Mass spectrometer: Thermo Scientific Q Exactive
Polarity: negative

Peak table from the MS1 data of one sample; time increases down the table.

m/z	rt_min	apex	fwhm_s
804.986	14.74	4.1e5	16
633.534	14.74	4.1e5	15
899.009	14.74	4.0e5	16
653.002	14.74	3.8e5	15
155.032	14.74	2.7e5	18
750.978	14.74	1.7e5	9
797.959	14.76	3.9e5	9
926.964	14.76	3.1e5	19
633.495	14.76	2.8e5	13
850.483	14.76	2.6e5	11
933.027	14.76	1.6e5	23
115.076	14.76	1.6e5	28
668.976	14.76	1.3e5	11
550.620	14.79	7.2e5	25
805.027	14.79	5.7e5	20
969.033	14.79	5.1e5	8
776.007	14.79	5.1e5	18
890.981	14.79	4.9e5	14
944.005	14.79	4.9e5	5
928.030	14.79	4.7e5	19
632.525	14.79	4.4e5	12
694.003	14.79	4.2e5	9
867.016	14.79	3.9e5	8
858.010	14.79	3.6e5	17
709.977	14.79	2.9e5	7
690.993	14.79	2.9e5	18
673.026	14.79	2.8e5	16
691.185	14.79	2.8e5	23
714.428	14.79	2.8e5	15
292.003	14.79	2.7e5	24
258.047	14.79	1.2e5	17
977.018	14.81	6.1e5	25
879.002	14.81	6.0e5	12
817.008	14.81	5.1e5	23
608.990	14.81	4.1e5	34
817.508	14.81	1.6e5	11
860.994	14.81	1.6e5	15
621.007	14.81	1.6e5	12
623.981	14.81	1.3e5	11
551.453	14.83	5.9e5	19
846.029	14.83	5.4e5	29
887.030	14.83	5.2e5	17
768.481	14.83	3.6e5	17
196.994	14.83	2.6e5	11
526.987	14.85	4.8e5	38
828.986	14.85	4.5e5	8
797.500	14.88	5.1e5	19
201.020	14.88	3.1e5	20
987.011	14.88	1.4e5	11
209.004	14.92	8.1e5	74
887.531	14.92	3.0e5	27
778.990	14.92	2.9e5	31
961.503	14.92	2.6e5	17
791.980	14.92	1.6e5	7
468.694	14.94	7.7e5	13
698.498	14.94	5.4e5	20
703.011	14.94	5.1e5	5
550.608	14.94	5.0e5	8
140.985	14.94	3.8e5	8
879.503	14.94	3.6e5	19
592.028	14.94	3.2e5	15
632.514	14.94	2.0e5	10
785.514	14.94	1.6e5	11
755.997	14.97	8.7e5	39
533.991	14.97	5.9e5	9
977.019	14.97	5.0e5	7
575.494	14.97	4.9e5	8
714.413	14.97	1.6e5	13
627.975	14.97	1.3e5	14
862.002	14.99	7.6e5	23
636.042	14.99	5.9e5	17
715.496	14.99	5.0e5	5
821.503	14.99	4.6e5	4
741.004	14.99	3.8e5	9
537.015	15.01	7.4e5	46
769.021	15.01	6.0e5	13
616.495	15.01	5.8e5	4
604.515	15.01	5.6e5	11
646.017	15.01	4.6e5	6
780.501	15.01	4.4e5	4
933.026	15.01	4.3e5	3
880.547	15.01	3.0e5	6
844.962	15.01	2.9e5	19
856.977	15.01	1.7e5	7
703.511	15.01	1.7e5	8
675.039	15.01	1.5e5	6
142.074	15.02	6.6e5	37
826.515	15.02	3.6e5	5
903.504	15.02	3.6e5	18
972.982	15.02	2.6e5	8
815.016	15.02	1.2e5	3
633.544	15.03	5.3e5	16
715.650	15.03	3.2e5	14
138.020	15.03	3.0e5	2
166.983	15.03	1.6e5	10
388.275	15.03	1.6e5	26
940.010	15.03	1.5e5	8
528.985	15.03	1.5e5	15
226.027	15.03	1.2e5	5
82.003	15.04	6.7e5	16
308.030	15.04	5.9e5	21
411.990	15.04	4.4e5	3
921.548	15.04	2.9e5	6
851.023	15.04	6.5e5	2
124.001	15.04	6.3e5	62
662.008	15.04	3.9e5	2
800.048	15.04	3.1e5	12
668.976	15.04	2.8e5	7
149.055	15.04	2.5e5	5
181.034	15.04	1.3e5	6
576.999	15.05	4.1e5	2
446.979	15.05	2.4e5	9
616.997	15.05	1.2e5	2
209.999	15.05	3.3e5	3
715.497	15.06	4.3e5	2
908.018	15.06	4.3e5	2
89.024	15.06	3.4e5	1
390.000	15.06	3.1e5	3
723.025	15.06	1.6e5	4
899.010	15.06	1.6e5	2
292.011	15.06	1.3e5	4
82.003	15.07	5.6e5	2
887.029	15.07	5.1e5	2
867.016	15.07	5.0e5	12
750.978	15.07	1.5e5	2
551.491	15.07	1.5e5	3
673.027	15.07	3.3e5	2
809.483	15.07	2.2e5	3
97.026	15.08	2.8e5	2
171.138	15.08	1.6e5	3
126.904	15.08	1.4e5	2
657.497	15.08	4.8e5	16
200.053	15.08	1.4e5	2
739.500	15.09	5.8e5	3
867.517	15.09	3.7e5	3
140.009	15.09	2.9e5	9
196.994	15.09	1.5e5	7
551.445	15.09	7.3e5	13
879.002	15.09	6.2e5	7
144.024	15.09	5.4e5	3
733.012	15.09	2.9e5	2
844.962	15.09	1.7e5	2
735.005	15.09	1.6e5	5
814.017	15.09	1.5e5	5
769.022	15.10	7.9e5	5
892.525	15.10	2.9e5	2
832.980	15.10	1.7e5	2
633.494	15.10	1.5e5	5
318.068	15.10	1.4e5	2
604.473	15.10	1.2e5	3
225.994	15.10	3.4e5	3
778.990	15.10	2.6e5	8
836.977	15.10	1.2e5	2
493.993	15.11	5.7e5	3
969.030	15.11	3.1e5	3
116.928	15.11	2.9e5	2
757.042	15.11	7.8e5	4
744.513	15.11	4.0e5	3
632.534	15.11	3.9e5	3
920.501	15.11	3.7e5	3
693.976	15.11	3.6e5	2
621.007	15.11	3.3e5	2
928.533	15.11	2.8e5	6
768.484	15.11	2.6e5	6
255.233	15.11	1.6e5	2
292.010	15.11	1.2e5	1
728.020	15.12	6.1e5	23
926.965	15.12	3.9e5	2
856.976	15.12	1.4e5	5
554.013	15.12	1.1e5	2
143.023	15.12	8.4e5	73
892.025	15.12	6.4e5	5
404.998	15.12	1.7e5	3
699.000	15.12	1.6e5	6
118.041	15.12	1.5e5	7
85.595	15.12	1.3e5	50
810.023	15.13	8.0e5	3
785.515	15.13	3.5e5	2
880.546	15.13	3.3e5	8
781.003	15.13	3.1e5	1
786.015	15.13	1.4e5	2
754.972	15.13	1.1e5	2
619.019	15.13	5.6e5	23
862.504	15.13	4.2e5	5
879.502	15.13	3.3e5	12
962.548	15.13	3.2e5	4
709.979	15.13	2.5e5	2
82.003	15.14	6.0e5	9
417.321	15.14	2.8e5	4
472.036	15.14	7.3e5	15
703.512	15.14	3.3e5	2
791.980	15.14	3.0e5	2
686.476	15.14	2.5e5	5
307.997	15.14	1.6e5	14
261.978	15.14	1.2e5	4
374.004	15.15	3.6e5	4
120.020	15.15	3.1e5	8
472.003	15.15	1.7e5	4
226.027	15.15	1.4e5	2
744.012	15.15	7.2e5	6
657.497	15.15	6.4e5	2
659.000	15.15	3.3e5	2
121.014	15.15	1.3e5	5
551.447	15.16	7.6e5	6
785.013	15.16	7.2e5	2
726.977	15.16	6.6e5	4
533.991	15.16	5.7e5	10
903.505	15.16	4.3e5	3
715.649	15.16	3.3e5	5
662.008	15.16	5.1e5	3
821.503	15.16	4.9e5	2
757.542	15.16	3.4e5	3
826.515	15.16	3.3e5	3
155.032	15.16	2.8e5	3
764.527	15.16	1.2e5	3
592.028	15.17	3.0e5	5
116.928	15.17	2.8e5	2
882.047	15.17	1.5e5	2
604.514	15.17	5.9e5	2
805.028	15.17	3.0e5	2
668.976	15.17	2.8e5	5
972.982	15.17	1.7e5	2
703.010	15.18	6.5e5	5
209.999	15.18	4.0e5	2
171.138	15.18	3.2e5	5
442.991	15.18	3.1e5	3
470.359	15.18	1.3e5	5
645.474	15.18	3.0e5	2
140.959	15.19	5.8e5	5
809.485	15.19	1.6e5	2
292.011	15.19	1.5e5	3
851.526	15.19	1.5e5	5
180.041	15.19	1.3e5	4
141.066	15.19	5.4e5	3
687.019	15.19	5.2e5	5
949.018	15.19	3.6e5	6
783.024	15.19	1.6e5	3
908.016	15.20	5.1e5	3
974.028	15.20	4.5e5	5
608.989	15.20	3.8e5	2
509.988	15.20	1.5e5	2
563.012	15.20	4.1e5	8
839.545	15.20	3.8e5	5
115.040	15.20	3.3e5	1
616.997	15.20	3.0e5	3
961.502	15.21	3.9e5	6
768.483	15.21	2.1e5	6
456.007	15.21	1.2e5	4
97.026	15.21	1.1e5	3
769.523	15.22	1.7e5	5
197.048	15.22	1.3e5	2
223.916	15.22	1.2e5	2
986.008	15.22	7.8e5	38
851.024	15.23	7.8e5	2
632.524	15.23	4.9e5	8
757.542	15.23	2.7e5	3
798.543	15.23	3.6e5	2
292.010	15.23	1.4e5	2
550.615	15.24	8.3e5	5
867.517	15.24	4.0e5	2
744.513	15.24	3.6e5	1
668.975	15.24	3.4e5	4
838.501	15.24	4.7e5	6
138.020	15.24	3.3e5	1
604.515	15.25	4.3e5	4
887.030	15.25	3.7e5	1
987.009	15.25	1.8e5	4
390.033	15.25	7.9e5	57
897.498	15.25	4.5e5	59
823.006	15.25	4.3e5	2
791.981	15.25	3.1e5	3
305.855	15.25	2.8e5	10
908.519	15.25	1.6e5	2
528.985	15.25	1.6e5	2
577.548	15.25	1.5e5	39
739.499	15.26	4.8e5	3
701.022	15.26	3.9e5	4
611.972	15.26	3.5e5	2
727.479	15.26	2.9e5	2
715.642	15.26	2.8e5	6
693.976	15.26	2.5e5	3
920.501	15.26	2.3e5	9
141.052	15.26	2.8e5	3
306.196	15.26	2.7e5	7
839.044	15.27	8.9e5	9
944.005	15.27	6.8e5	7
785.013	15.27	5.6e5	4
141.074	15.27	5.5e5	2
890.981	15.27	3.6e5	4
972.982	15.27	3.1e5	3
931.982	15.27	2.4e5	7
388.271	15.27	1.8e5	7
221.030	15.27	1.7e5	3
781.001	15.27	1.7e5	4
796.316	15.27	1.2e5	2
826.014	15.27	6.7e5	15
920.000	15.27	5.8e5	6
718.045	15.27	5.7e5	6
867.016	15.27	5.3e5	3
633.537	15.27	5.1e5	5
903.505	15.27	3.8e5	3
714.423	15.27	3.7e5	7
973.527	15.28	7.9e5	5
282.975	15.28	3.4e5	2
780.500	15.28	5.7e5	2
591.991	15.28	4.7e5	3
155.032	15.28	3.3e5	5
674.495	15.28	2.4e5	5
882.051	15.28	1.4e5	3
963.050	15.29	5.8e5	4
292.003	15.29	3.2e5	6
82.003	15.29	4.3e5	2
887.029	15.30	3.9e5	3
928.030	15.30	4.4e5	2
832.981	15.30	1.5e5	7
504.995	15.30	1.5e5	5
687.019	15.31	4.8e5	3
776.006	15.31	4.7e5	3
651.009	15.31	4.2e5	2
858.009	15.31	4.1e5	3
944.507	15.31	3.5e5	4
717.015	15.31	1.6e5	5
846.029	15.31	6.6e5	2
82.003	15.31	5.9e5	4
977.019	15.31	4.7e5	2
805.027	15.31	3.8e5	6
867.516	15.31	3.2e5	3
814.016	15.31	3.1e5	2
863.002	15.31	3.0e5	2
209.999	15.31	2.9e5	2
723.024	15.31	1.4e5	5
703.511	15.31	1.3e5	8
551.439	15.32	6.7e5	6
650.011	15.32	5.2e5	5
780.501	15.32	4.5e5	4
705.982	15.32	2.9e5	2
828.985	15.32	2.6e5	4
673.027	15.32	1.7e5	10
895.016	15.32	7.5e5	3
657.496	15.32	5.0e5	5
322.995	15.32	3.9e5	3
785.515	15.32	3.3e5	3
659.000	15.32	3.2e5	5
987.011	15.32	1.6e5	3
972.981	15.32	1.2e5	2
487.001	15.33	3.8e5	4
905.010	15.33	3.5e5	4
694.003	15.33	3.1e5	3
826.515	15.33	2.4e5	2
817.007	15.33	2.2e5	8
486.005	15.34	6.3e5	7
568.008	15.34	6.2e5	5
404.003	15.34	6.1e5	7
616.495	15.34	5.7e5	7
550.625	15.34	4.6e5	2
404.998	15.34	3.6e5	6
887.531	15.34	2.6e5	3
757.543	15.34	1.3e5	3
890.983	15.34	1.2e5	3
74.024	15.34	1.1e5	2
313.103	15.34	5.4e5	7
605.014	15.34	1.3e5	3
468.704	15.35	6.9e5	3
754.973	15.35	5.3e5	2
735.005	15.35	3.3e5	4
756.497	15.35	3.2e5	2
869.989	15.35	2.9e5	3
553.987	15.35	2.7e5	3
686.476	15.35	2.5e5	9
781.001	15.35	2.1e5	1
632.951	15.35	6.4e5	6
389.290	15.35	6.2e5	32
873.981	15.35	2.8e5	3
632.527	15.35	2.7e5	1
733.012	15.35	2.4e5	5
727.478	15.35	2.4e5	4
779.962	15.35	2.2e5	3
797.499	15.35	2.2e5	2
644.974	15.36	5.9e5	4
493.993	15.36	5.2e5	8
778.990	15.36	3.5e5	5
862.503	15.36	3.1e5	2
569.006	15.36	3.0e5	3
918.978	15.36	2.7e5	5
594.989	15.36	2.5e5	2
570.986	15.36	1.1e5	2
158.988	15.36	4.9e5	32
926.964	15.36	3.4e5	5
196.994	15.36	2.9e5	3
551.436	15.36	2.7e5	2
768.482	15.36	1.4e5	4
715.955	15.36	1.2e5	2
750.978	15.37	3.6e5	2
860.993	15.37	3.2e5	3
524.994	15.37	2.9e5	8
633.535	15.37	2.1e5	2
696.988	15.37	6.3e5	5
672.969	15.37	5.1e5	6
635.013	15.37	4.8e5	14
575.494	15.37	3.7e5	4
